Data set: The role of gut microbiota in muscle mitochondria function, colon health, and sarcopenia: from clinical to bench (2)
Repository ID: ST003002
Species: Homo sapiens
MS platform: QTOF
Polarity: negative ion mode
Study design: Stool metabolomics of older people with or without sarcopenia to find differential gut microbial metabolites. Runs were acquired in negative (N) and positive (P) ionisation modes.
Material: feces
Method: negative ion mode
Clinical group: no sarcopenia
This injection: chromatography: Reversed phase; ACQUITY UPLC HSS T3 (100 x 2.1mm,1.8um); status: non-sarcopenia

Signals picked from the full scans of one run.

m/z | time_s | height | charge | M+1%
628.870 | 11 | 3.3e2 | - | -
103.977 | 18 | 3.1e2 | - | -
103.977 | 30 | 3.8e2 | - | -
605.884 | 30 | 2.8e2 | - | -
299.906 | 31 | 3.8e2 | - | -
207.967 | 41 | 8.1e2 | - | -
194.989 | 41 | 9.0e2 | - | -
366.033 | 41 | 5.9e2 | - | -
162.940 | 41 | 4.2e2 | - | -
387.026 | 42 | 9.2e2 | - | -
582.978 | 42 | 8.3e2 | - | -
560.984 | 42 | 7.7e2 | - | -
465.007 | 42 | 7.0e2 | - | -
680.953 | 42 | 5.7e2 | - | -
545.010 | 42 | 5.5e2 | - | -
642.986 | 42 | 4.0e2 | - | -
159.966 | 42 | 1.2e3 | - | -
352.945 | 42 | 1.2e3 | - | -
614.926 | 42 | 1.1e3 | - | -
598.952 | 42 | 1.1e3 | - | -
485.002 | 42 | 1.1e3 | - | -
480.981 | 42 | 8.2e2 | - | -
576.958 | 42 | 7.1e2 | - | -
450.921 | 42 | 6.8e2 | - | -
696.929 | 42 | 6.5e2 | - | -
420.972 | 42 | 6.1e2 | - | -
436.946 | 42 | 5.8e2 | - | -
658.961 | 42 | 5.3e2 | - | -
338.969 | 42 | 4.8e2 | - | -
243.075 | 42 | 4.3e2 | - | -
396.898 | 43 | 1.0e3 | - | -
227.102 | 43 | 9.2e2 | - | -
412.872 | 43 | 7.5e2 | - | -
494.875 | 43 | 5.5e2 | - | -
254.967 | 43 | 4.9e2 | - | -
981.016 | 43 | 4.7e2 | - | -
330.869 | 43 | 9.3e2 | - | -
276.928 | 43 | 7.0e2 | - | -
464.010 | 43 | 7.0e2 | - | -
260.953 | 43 | 4.8e2 | - | -
104.035 | 44 | 9.9e2 | - | -
523.016 | 44 | 8.6e2 | - | -
383.004 | 44 | 7.4e2 | - | -
538.991 | 44 | 6.5e2 | - | -
367.030 | 44 | 5.1e2 | - | -
287.110 | 44 | 4.1e2 | - | -
119.947 | 45 | 1.2e3 | - | -
110.985 | 45 | 9.5e2 | - | -
296.949 | 45 | 7.7e2 | - | -
154.907 | 45 | 6.2e2 | - | -
219.977 | 45 | 5.5e2 | - | -
377.085 | 45 | 1.2e3 | - | -
359.013 | 45 | 1.0e3 | - | -
185.022 | 45 | 8.2e2 | - | -
194.956 | 45 | 6.4e2 | - | -
258.984 | 45 | 6.2e2 | - | -
344.074 | 45 | 5.2e2 | - | -
257.933 | 45 | 3.9e2 | - | -
245.043 | 45 | 3.7e2 | - | -
230.052 | 46 | 1.2e3 | - | -
178.021 | 46 | 7.0e2 | - | -
228.036 | 46 | 6.7e2 | - | -
236.992 | 46 | 6.0e2 | - | -
80.966 | 46 | 5.8e2 | - | -
173.013 | 46 | 4.9e2 | - | -
454.938 | 46 | 4.7e2 | - | -
356.961 | 46 | 4.7e2 | - | -
262.075 | 46 | 4.6e2 | - | -
218.040 | 46 | 8.6e2 | - | -
382.007 | 46 | 7.2e2 | - | -
206.009 | 46 | 6.3e2 | - | -
470.913 | 46 | 4.9e2 | - | -
314.980 | 46 | 4.6e2 | - | -
266.004 | 47 | 8.8e2 | - | -
479.984 | 47 | 8.3e2 | - | -
170.044 | 47 | 7.1e2 | - | -
576.959 | 47 | 6.9e2 | - | -
281.978 | 47 | 6.4e2 | - | -
674.937 | 47 | 4.5e2 | - | -
221.984 | 47 | 4.2e2 | - | -
393.894 | 47 | 2.4e2 | - | -
630.900 | 47 | 1.1e3 | - | -
254.968 | 47 | 1.0e3 | - | -
196.060 | 48 | 7.9e2 | - | -
241.081 | 48 | 3.3e2 | - | -
223.138 | 48 | 7.5e2 | - | -
149.102 | 48 | 5.6e2 | - | -
149.046 | 49 | 9.6e2 | - | -
280.104 | 49 | 8.8e2 | - | -
317.146 | 49 | 8.1e2 | - | -
142.051 | 49 | 8.0e2 | - | -
481.095 | 49 | 7.1e2 | - | -
83.014 | 49 | 5.7e2 | - | -
138.032 | 49 | 5.2e2 | - | -
95.015 | 49 | 3.4e2 | - | -
244.166 | 49 | 3.3e2 | - | -
203.067 | 49 | 1.2e3 | - | -
193.072 | 49 | 1.1e3 | - | -
139.050 | 49 | 9.3e2 | - | -
163.061 | 49 | 8.9e2 | - | -
